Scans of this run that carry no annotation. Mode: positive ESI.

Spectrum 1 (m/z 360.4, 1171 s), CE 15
73.7|9
91.1|16
91.3|7
160.9|7
170.6|12
191.7|7
245.5|7
263.5|6
268.3|32
269.3|10
305.2|8
305.5|8
329.5|7
360.4|100

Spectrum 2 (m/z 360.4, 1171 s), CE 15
91.1|14
148.5|5
155.4|4
156.2|7
221.9|4
268.3|76
269.3|14
270.3|9
290.8|9
298.2|4
316.1|4
326.0|5
360.4|100
360.4|4

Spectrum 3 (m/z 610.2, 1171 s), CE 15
73.0|19
147.1|23
221.1|41
267.0|72
268.0|17
281.0|15
281.0|36
327.0|11
328.0|13
355.1|100
356.1|47
357.1|17
401.0|20
610.2|14

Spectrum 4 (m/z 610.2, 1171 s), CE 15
73.0|16
147.1|24
221.1|41
265.0|8
267.0|48
281.0|38
283.0|7
327.0|12
328.0|9
355.1|100
356.1|28
357.1|13
401.0|25
610.2|11

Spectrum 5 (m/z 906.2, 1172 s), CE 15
221.1|61
223.1|21
267.0|36
281.0|46
341.0|100
342.0|24
355.1|86
355.1|42
356.1|40
429.1|22
429.1|38
430.1|63
906.2|24
906.2|25

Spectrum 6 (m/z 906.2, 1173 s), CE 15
147.1|30
207.0|41
221.1|53
267.0|26
281.0|69
282.0|20
341.0|100
342.0|20
355.1|97
356.1|44
429.1|83
430.1|29
431.1|35
906.2|46

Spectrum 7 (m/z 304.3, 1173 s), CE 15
54.3|27
61.9|34
91.1|100
99.3|57
119.1|25
142.3|25
212.2|55
228.2|36
249.4|27
251.0|27
272.7|27
275.1|55
304.3|94
304.3|74

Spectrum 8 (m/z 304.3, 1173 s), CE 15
54.2|14
72.8|12
79.0|12
91.1|70
92.1|13
129.1|17
182.8|14
195.6|13
212.2|39
212.2|59
235.1|18
249.0|22
270.0|26
304.3|100

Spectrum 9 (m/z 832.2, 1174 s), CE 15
147.1|24
207.0|13
221.1|19
267.0|32
268.0|10
278.8|11
281.0|13
281.0|40
341.0|15
355.1|100
356.1|23
357.1|18
429.1|12
832.2|14

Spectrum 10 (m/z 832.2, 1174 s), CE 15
51.0|13
147.1|26
207.0|22
221.1|61
222.1|17
267.0|23
281.0|89
282.0|33
283.0|12
341.0|33
355.1|100
356.1|28
401.0|17
614.6|11

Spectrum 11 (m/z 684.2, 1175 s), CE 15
147.1|15
207.0|39
221.1|39
267.0|22
281.0|27
341.0|100
342.0|35
343.0|27
355.1|22
356.1|15
357.1|12
429.1|53
430.1|16
431.1|13

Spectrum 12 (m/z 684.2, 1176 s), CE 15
73.0|26
207.0|31
221.1|60
267.0|38
281.0|25
341.0|100
342.0|45
343.0|23
355.1|30
356.1|21
429.1|42
430.1|28
431.1|16
684.2|29

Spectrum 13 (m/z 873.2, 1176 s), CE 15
53.8|77
54.7|88
70.2|69
250.8|67
252.2|85
356.3|92
369.6|80
419.5|71
494.8|69
531.9|67
596.1|91
603.4|100
805.9|85
845.4|88

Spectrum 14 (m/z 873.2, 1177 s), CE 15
131.7|57
187.4|58
254.6|80
311.5|76
312.5|78
340.0|58
446.0|100
447.0|71
471.9|81
476.5|72
506.0|66
557.1|65
577.8|86
702.6|70

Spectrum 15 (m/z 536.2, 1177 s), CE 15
131.0|15
147.1|22
207.0|9
221.1|11
223.1|11
281.0|100
282.0|30
283.0|17
327.0|14
328.0|14
341.0|13
353.6|10
412.2|10
415.0|27

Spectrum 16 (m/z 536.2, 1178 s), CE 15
73.0|16
143.5|12
147.1|41
147.1|21
169.3|13
207.0|29
221.1|13
281.0|100
282.0|25
282.0|14
283.0|40
327.0|36
341.0|46
415.0|27

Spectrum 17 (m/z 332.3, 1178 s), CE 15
91.1|31
176.6|3
203.0|5
231.8|2
237.7|3
240.3|71
241.3|4
277.4|3
278.3|2
287.1|3
332.3|100

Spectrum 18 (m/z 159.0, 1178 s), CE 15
57.3|35
63.0|71
63.7|29
83.1|43
88.7|27
89.0|43
92.3|69
135.7|61
157.4|100
159.1|45

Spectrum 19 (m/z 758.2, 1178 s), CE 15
147.1|23
149.0|9
207.0|13
221.1|19
281.0|100
282.0|25
282.1|10
283.0|9
327.0|20
341.0|35
355.1|21
415.0|19
429.1|13
758.2|14

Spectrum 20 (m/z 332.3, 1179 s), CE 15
91.1|22
92.1|6
123.0|3
138.9|6
139.9|3
149.0|2
163.0|2
219.0|2
219.0|3
240.3|51
241.3|8
242.3|2
262.1|3
332.3|100

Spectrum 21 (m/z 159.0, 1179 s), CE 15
71.3|49
79.0|48
116.6|100
131.0|52

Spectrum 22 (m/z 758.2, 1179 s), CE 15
73.0|17
147.1|18
207.0|26
221.1|32
281.0|100
282.0|33
283.0|13
341.0|66
342.0|16
355.1|13
429.1|14
503.1|18
504.1|14
758.2|13

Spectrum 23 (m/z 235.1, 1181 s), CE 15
61.4|50
123.0|23
138.9|37
158.0|27
176.1|100
208.1|53
235.1|23

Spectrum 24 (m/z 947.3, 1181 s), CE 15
57.4|35
87.0|58
91.1|79
202.0|74
244.6|65
253.0|37
267.0|95
316.1|100
339.1|49
444.2|44
481.8|42
546.0|63
664.6|42
947.3|65

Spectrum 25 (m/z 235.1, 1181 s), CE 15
135.0|44
143.6|62
158.1|100
235.1|41

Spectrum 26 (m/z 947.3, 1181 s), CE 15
60.3|33
70.3|19
230.1|22
284.0|23
410.0|19
443.2|35
594.7|100
612.4|19
630.5|19
672.2|27
755.3|55
788.7|29
794.1|21
947.3|64

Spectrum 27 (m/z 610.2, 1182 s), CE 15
147.1|23
221.1|31
267.0|61
268.0|9
281.0|59
282.0|10
283.0|9
327.0|9
355.1|100
356.1|25
356.1|10
357.1|22
415.0|12
610.2|31

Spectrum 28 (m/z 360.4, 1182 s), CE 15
69.6|5
91.1|15
127.4|7
135.7|6
136.0|7
213.1|10
216.9|5
249.0|5
268.3|50
269.3|18
298.5|5
339.1|5
343.0|5
360.4|100

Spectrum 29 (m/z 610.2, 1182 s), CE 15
73.0|10
147.1|8
221.1|38
222.1|11
223.1|8
267.0|41
268.0|14
269.0|15
281.0|30
282.0|17
355.1|100
356.1|37
401.0|14
610.2|10

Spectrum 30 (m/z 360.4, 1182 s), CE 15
74.5|8
91.1|3
96.1|4
119.4|4
184.5|6
211.3|2
242.0|3
268.3|27
269.3|9
279.1|3
313.3|3
326.1|3
360.2|4
360.4|100

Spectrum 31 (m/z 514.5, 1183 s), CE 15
50.5|15
54.6|20
75.4|24
240.3|38
250.9|18
297.1|18
316.2|15
339.9|16
422.5|36
422.5|18
423.5|22
477.6|41
496.6|19
514.5|100

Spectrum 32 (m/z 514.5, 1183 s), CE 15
192.2|7
240.3|5
240.3|12
297.8|5
308.8|9
347.2|9
349.5|5
350.3|12
365.6|5
376.2|10
422.5|36
423.5|10
429.4|6
514.5|100

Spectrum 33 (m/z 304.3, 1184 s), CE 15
60.4|27
91.1|42
99.3|29
121.3|56
162.3|32
186.6|28
212.2|100
212.2|30
238.9|30
287.4|27
293.3|45
300.9|71
304.3|99
304.3|91

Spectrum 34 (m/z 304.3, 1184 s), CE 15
57.5|14
73.0|16
80.0|17
91.1|61
102.0|17
120.9|20
125.1|24
148.5|19
206.6|41
212.2|75
234.2|16
283.1|14
299.6|15
304.3|100

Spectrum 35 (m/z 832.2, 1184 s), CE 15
73.0|9
147.1|12
207.0|11
221.1|30
267.0|21
281.0|61
282.0|17
341.0|22
355.1|100
356.1|35
356.1|9
357.1|26
401.0|12
832.2|25

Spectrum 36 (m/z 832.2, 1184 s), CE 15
73.0|9
207.0|19
221.1|42
222.1|12
281.0|59
282.0|14
327.0|8
341.0|23
355.1|100
356.1|28
357.1|21
429.1|12
504.1|15
832.2|42

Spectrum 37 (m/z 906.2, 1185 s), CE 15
147.1|40
207.0|40
221.1|73
267.0|31
281.0|100
282.0|19
341.0|94
342.0|28
355.1|99
356.1|49
415.0|20
429.1|61
430.1|47
906.2|67

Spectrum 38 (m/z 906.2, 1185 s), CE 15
207.0|26
221.1|40
267.0|20
281.0|50
341.0|100
342.0|30
355.1|72
356.1|24
401.0|23
415.0|27
429.1|96
430.1|59
431.1|20
906.2|37

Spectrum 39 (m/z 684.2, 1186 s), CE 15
73.0|10
147.1|18
207.0|41
221.1|44
267.0|33
281.0|19
341.0|100
342.0|23
343.0|16
355.1|34
402.0|9
429.1|40
430.1|25
684.2|24

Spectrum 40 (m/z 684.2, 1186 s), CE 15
147.1|15
207.0|31
221.1|35
222.1|12
267.0|22
325.0|13
341.0|100
342.0|32
355.1|34
401.0|12
429.1|42
430.1|25
431.1|15
684.2|32

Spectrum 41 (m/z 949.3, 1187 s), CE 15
179.8|100
464.0|45
467.7|65
526.4|65
600.7|51
677.8|48
688.7|50
742.8|44
779.5|78
803.2|44
858.2|48
869.6|50
877.3|49
935.6|62

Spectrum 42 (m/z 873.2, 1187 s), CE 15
98.3|91
312.5|100
352.4|76
357.8|66
393.0|72
459.0|56
471.6|87
473.5|88
547.3|67
559.8|60
707.7|60
740.3|57
799.7|64
816.5|70

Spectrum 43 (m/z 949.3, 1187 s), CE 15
158.7|87
185.1|52
445.1|63
473.4|59
511.6|49
526.2|62
553.1|43
605.1|100
634.3|93
700.9|44
724.9|74
900.8|85
909.4|59
910.9|56

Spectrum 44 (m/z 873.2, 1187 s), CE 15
339.0|62
364.5|76
364.6|88
367.5|94
367.6|65
428.6|84
445.0|75
446.0|100
459.3|67
472.5|61
521.3|71
547.2|100
603.5|62
871.0|77

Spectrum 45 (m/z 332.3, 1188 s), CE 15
65.4|3
68.8|2
74.3|2
88.4|3
91.1|16
121.0|3
139.0|4
219.0|2
240.3|61
241.3|8
246.0|3
296.8|2
298.8|3
332.3|100

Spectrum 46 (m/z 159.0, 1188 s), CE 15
52.0|50
67.1|46
76.8|100
101.7|47
115.0|50
117.0|66
159.0|71

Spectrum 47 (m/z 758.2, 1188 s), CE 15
147.1|13
207.0|14
221.1|24
222.1|13
281.0|100
282.0|30
283.0|21
327.0|16
341.0|58
342.0|14
415.0|20
429.1|22
503.1|14
758.2|22

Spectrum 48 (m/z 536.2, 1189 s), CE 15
73.0|5
147.1|6
207.0|15
221.1|9
223.1|6
265.0|7
281.0|100
282.0|26
283.0|4
327.0|20
328.0|12
329.0|6
341.0|6
415.0|5

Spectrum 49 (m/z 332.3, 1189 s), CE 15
79.0|2
91.1|22
93.0|2
138.9|2
141.0|2
157.0|2
160.1|2
163.0|1
240.3|49
241.3|14
242.3|4
261.1|3
329.5|2
332.3|100

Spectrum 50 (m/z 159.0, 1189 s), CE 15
87.0|95
101.0|75
141.0|100

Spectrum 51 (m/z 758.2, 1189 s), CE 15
147.1|19
207.0|13
221.1|26
281.0|100
282.0|32
283.0|11
341.0|42
342.0|13
355.1|19
415.0|13
429.1|13
503.1|12
504.1|12
758.2|36

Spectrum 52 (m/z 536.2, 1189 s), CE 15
73.0|13
148.1|19
207.0|11
221.1|20
265.0|19
265.0|21
266.0|16
281.0|100
282.0|37
283.0|12
283.1|10
327.0|23
342.0|13
416.0|12

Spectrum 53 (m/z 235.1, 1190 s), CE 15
51.2|74
53.8|65
53.9|60
56.2|77
68.2|70
73.2|60
77.4|81
96.3|58
100.5|68
105.1|65
107.0|58
128.6|70
164.0|100
216.6|72

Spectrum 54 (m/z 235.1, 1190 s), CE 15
79.0|44
115.5|67
138.9|72
168.4|72
184.6|100
196.9|33
227.9|51
235.1|33

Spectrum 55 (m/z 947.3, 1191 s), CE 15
51.1|100
97.4|59
256.9|58
275.3|61
521.8|83
544.1|61
576.2|70
659.6|58
680.0|70
813.0|72
819.4|70
824.9|91
876.1|65
885.9|80

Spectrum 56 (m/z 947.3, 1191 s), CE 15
195.9|28
349.8|28
355.8|29
392.9|36
400.4|31
414.5|77
465.7|29
600.0|45
641.0|42
819.0|32
831.5|31
846.0|100
853.7|28
900.8|31

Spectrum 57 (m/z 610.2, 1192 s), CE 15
73.0|11
147.1|12
221.1|41
222.1|9
267.0|42
268.0|19
281.0|48
282.0|14
283.0|9
355.1|100
356.1|39
357.1|14
401.0|26
610.2|14

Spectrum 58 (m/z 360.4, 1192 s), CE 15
66.5|9
91.1|19
116.3|22
144.2|13
159.3|7
165.8|5
205.7|5
248.4|5
258.3|5
268.3|100
269.3|11
269.3|23
360.4|100
360.4|50

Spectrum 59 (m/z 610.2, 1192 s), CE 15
73.0|20
147.1|21
207.0|14
221.1|37
222.1|15
267.0|78
268.0|19
281.0|44
327.0|17
355.1|100
356.1|40
357.1|13
357.1|21
401.0|42

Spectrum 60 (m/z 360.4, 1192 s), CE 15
62.0|5
65.4|3
91.1|20
91.1|4
138.9|5
177.1|3
228.0|3
268.3|71
269.3|4
269.3|14
324.6|3
360.0|8
360.4|100
360.6|3

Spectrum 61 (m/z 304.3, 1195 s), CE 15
75.4|24
78.0|15
91.1|36
96.3|14
106.4|15
212.2|74
212.4|14
213.2|15
213.2|16
245.3|18
261.9|13
276.1|14
296.3|18
304.3|100

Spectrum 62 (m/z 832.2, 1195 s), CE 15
147.1|12
207.0|17
221.1|43
267.0|18
281.0|65
282.0|14
342.0|10
355.1|100
356.1|31
357.1|14
415.0|10
429.1|9
503.1|9
832.2|17

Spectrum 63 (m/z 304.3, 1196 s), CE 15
91.1|75
205.1|8
212.2|17
212.2|70
212.8|9
213.2|29
215.9|13
231.2|12
248.4|24
259.6|18
276.6|7
289.8|10
304.3|100
304.3|16

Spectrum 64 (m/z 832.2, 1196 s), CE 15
147.1|20
221.1|41
267.0|41
281.0|80
283.0|10
327.0|17
341.0|21
355.1|100
356.1|48
357.1|14
429.1|15
503.1|11
832.2|12
832.2|10

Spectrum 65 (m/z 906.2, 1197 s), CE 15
207.0|24
221.1|81
267.0|31
281.0|52
341.0|82
342.0|28
343.0|25
355.1|74
356.1|33
425.6|20
429.1|100
430.1|39
431.1|21
906.2|59

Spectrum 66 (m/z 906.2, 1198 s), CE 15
73.0|18
207.0|12
221.1|55
267.0|14
281.0|63
282.0|12
341.0|69
342.0|21
355.1|100
356.1|13
429.1|65
430.1|20
431.1|21
906.2|46

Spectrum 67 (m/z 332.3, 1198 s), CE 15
91.1|18
96.3|2
123.0|3
135.0|2
135.0|3
139.0|4
157.0|3
172.0|4
204.1|2
207.9|3
240.3|57
241.3|6
320.4|2
332.3|100

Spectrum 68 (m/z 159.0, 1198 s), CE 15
57.3|66
79.0|29
98.5|100
116.0|21
138.0|29

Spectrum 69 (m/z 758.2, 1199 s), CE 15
147.1|31
207.0|12
221.1|28
281.0|100
282.0|26
283.0|25
327.0|12
341.0|48
342.0|24
355.1|19
356.1|13
415.0|20
429.1|23
758.2|41

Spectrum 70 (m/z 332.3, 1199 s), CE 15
91.1|30
92.1|3
138.9|2
139.0|2
219.0|2
240.3|58
241.3|12
304.3|2
332.3|100

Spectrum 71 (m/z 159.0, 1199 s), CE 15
62.2|89
79.0|77
103.8|100
117.0|54
131.0|74

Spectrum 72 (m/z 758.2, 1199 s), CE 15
147.1|17
207.0|24
221.1|31
267.0|13
281.0|100
282.0|39
283.0|14
341.0|45
342.0|13
355.1|14
415.0|12
429.1|15
503.1|12
758.2|23

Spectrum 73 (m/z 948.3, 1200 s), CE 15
59.1|72
128.7|76
311.7|79
362.2|68
475.7|88
513.9|73
556.5|75
575.8|67
678.4|92
815.0|67
828.4|100
873.2|66
874.2|72
898.1|83

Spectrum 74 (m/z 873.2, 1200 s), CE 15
70.5|59
87.7|59
199.7|100
271.1|85
331.8|58
335.1|70
338.6|85
370.4|83
391.2|87
420.4|67
551.1|56
606.0|76
737.5|55
848.1|68

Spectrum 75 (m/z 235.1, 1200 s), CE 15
59.2|40
86.3|100
102.4|36
111.2|32
113.0|67
129.3|53
138.9|92
168.5|47
202.2|53

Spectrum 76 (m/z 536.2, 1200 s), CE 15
147.1|20
222.1|5
265.0|15
281.0|100
282.0|23
283.0|11
324.5|8
327.0|27
328.0|8
341.0|6
343.0|5
415.0|13
503.1|8
503.1|13

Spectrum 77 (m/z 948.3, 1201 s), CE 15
133.1|29
177.1|43
235.1|100
418.5|27
445.2|45
514.0|31
517.7|42
592.4|100
658.1|43
707.1|27
724.4|34
796.2|55
851.9|47
948.1|53

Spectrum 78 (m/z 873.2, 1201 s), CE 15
63.4|43
285.0|52
287.3|57
311.5|53
312.5|100
339.0|50
388.5|46
445.0|54
449.0|81
525.5|59
554.0|60
555.0|77
638.4|88
793.4|54

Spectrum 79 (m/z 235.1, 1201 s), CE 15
66.6|25
66.6|26
81.8|34
117.0|100
130.2|38
145.3|34
152.1|39
235.1|74

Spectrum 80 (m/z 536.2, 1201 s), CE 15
147.1|12
147.1|5
148.1|5
207.0|6
221.1|8
223.1|5
265.0|8
281.0|100
282.0|24
283.0|20
327.0|20
329.0|8
415.0|6
503.0|6

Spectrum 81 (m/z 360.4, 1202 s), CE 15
69.8|7
91.1|11
97.6|6
122.3|5
136.3|5
140.0|6
158.3|5
198.4|5
218.2|6
241.8|7
268.3|22
280.6|6
320.0|5
360.4|100

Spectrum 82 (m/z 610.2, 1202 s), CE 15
73.0|10
147.1|18
221.1|26
267.0|45
268.0|13
269.0|7
281.0|38
282.0|11
355.1|100
356.1|25
357.1|15
401.0|20
402.0|8
610.2|14

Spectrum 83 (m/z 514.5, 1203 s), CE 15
226.2|6
240.3|11
240.3|9
241.3|8
316.4|4
416.0|7
422.5|39
422.5|12
423.1|4
423.5|18
424.5|7
462.7|4
514.5|100
514.5|6

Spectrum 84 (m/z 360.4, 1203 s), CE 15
91.1|10
91.1|7
119.1|3
158.0|3
182.0|5
268.3|55
269.3|5
269.3|6
273.9|3
279.1|10
282.7|7
357.8|10
360.2|5
360.4|100

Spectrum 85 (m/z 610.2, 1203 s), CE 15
73.0|9
147.1|8
221.1|36
265.0|11
267.0|45
268.0|24
269.0|12
281.0|38
282.0|9
283.0|8
355.1|100
356.1|46
357.1|13
610.2|12

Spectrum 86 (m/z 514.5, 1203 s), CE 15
116.3|5
225.5|6
226.2|19
240.3|20
305.1|7
339.8|5
365.2|6
422.5|70
423.5|9
457.0|8
487.8|5
514.5|100
514.5|16
514.9|4

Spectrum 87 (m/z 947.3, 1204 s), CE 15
55.7|38
101.5|33
187.9|39
241.5|45
257.7|55
325.3|49
353.8|33
505.7|43
532.6|35
679.9|34
716.9|100
730.3|54
783.6|45
815.1|35

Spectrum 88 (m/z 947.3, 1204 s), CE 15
58.5|39
338.3|27
399.3|45
485.4|37
524.5|30
604.8|29
680.7|54
696.6|28
706.5|46
726.7|34
769.3|59
808.4|60
816.1|38
886.4|100

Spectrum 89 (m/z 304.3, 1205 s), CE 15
62.0|40
66.6|38
68.8|36
71.0|38
81.3|45
91.0|36
91.1|81
114.4|41
180.2|37
185.5|46
212.2|71
288.7|35
304.3|94
304.3|100

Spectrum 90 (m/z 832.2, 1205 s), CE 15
73.0|14
147.1|14
207.0|17
221.1|42
267.0|25
281.0|65
282.0|28
341.0|35
355.1|100
356.1|24
357.1|18
357.1|15
429.1|19
832.2|20

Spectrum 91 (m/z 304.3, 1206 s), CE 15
53.8|8
70.3|7
81.8|8
91.1|54
92.1|12
108.6|8
137.1|13
138.9|28
203.8|19
207.8|14
212.2|20
220.1|12
225.1|9
304.3|100

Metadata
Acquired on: Waters SYNAPT G2-S
